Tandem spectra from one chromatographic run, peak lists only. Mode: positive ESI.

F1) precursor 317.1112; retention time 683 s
# m/z,Relative
317.116,100
282.257,2
275.151,1
256.968,5
248.973,1
102.133,1
102.091,3
88.119,2
88.109,4

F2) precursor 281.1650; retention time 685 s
# m/z,Relative
281.165,24
207.092,19
206.088,8
205.082,5
151.028,100
150.026,84
149.022,54
123.034,3
122.033,4
121.027,5

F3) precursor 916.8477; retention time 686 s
# m/z,Relative
916.835,100
913.963,3
899.797,5
881.804,2
856.652,3
631.549,2
629.550,4
617.544,26
615.538,3
603.536,27
592.526,3
591.544,6
589.515,3
575.506,17

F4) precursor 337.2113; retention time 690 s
# m/z,Relative
279.100,3
254.157,3
212.108,10
151.101,2
59.063,100

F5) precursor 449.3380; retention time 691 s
# m/z,Relative
449.341,100
366.163,1
102.128,1
89.117,2
88.110,3
59.062,35

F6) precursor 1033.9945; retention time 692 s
# m/z,Relative
1033.979,100
1030.638,1
1016.920,1
1016.836,2
1000.818,3
1000.779,2
993.890,10
984.803,2
984.758,1
967.885,2
643.550,1
643.525,2
327.219,1
88.113,7

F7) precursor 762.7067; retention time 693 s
# m/z,Relative
762.716,62
745.694,8
745.662,3
383.371,28
381.355,10
377.351,2
369.350,100
301.296,4
287.271,3
243.211,3
185.072,2
184.072,12
161.131,4
147.121,3

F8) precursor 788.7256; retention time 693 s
# m/z,Relative
788.730,100
771.706,10
647.500,4
603.540,5
389.353,4
383.369,61
381.355,6
369.351,58
313.293,6
301.289,13
287.271,3
229.195,3
189.164,3
184.072,30

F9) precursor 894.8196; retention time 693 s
# m/z,Relative
894.829,100
859.702,4
829.675,10
709.606,2
649.610,8
649.583,19
623.580,31
621.620,2
621.587,3
621.554,30
607.565,2
595.543,48
369.347,10
367.335,9

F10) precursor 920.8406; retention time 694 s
# m/z,Relative
920.844,100
903.821,2
649.590,23
647.598,3
647.564,3
623.577,10
621.557,84
595.551,3
369.352,6
367.337,3

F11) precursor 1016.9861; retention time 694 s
# m/z,Relative
999.924,18
743.689,3
717.667,100
716.664,81
715.659,24
691.652,11
690.648,9
689.636,7
688.635,4
631.559,6
630.553,6
605.542,40
604.538,50
603.535,20

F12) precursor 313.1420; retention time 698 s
# m/z,Relative
296.262,2
296.196,5
296.151,3
295.209,5
269.026,4
253.208,3
207.207,3
205.085,40
149.022,100
105.029,2
91.055,72
88.114,7
81.068,2
65.040,3

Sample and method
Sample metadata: run type: pooled QC; method: positive mode QTOF lipidomics
Study: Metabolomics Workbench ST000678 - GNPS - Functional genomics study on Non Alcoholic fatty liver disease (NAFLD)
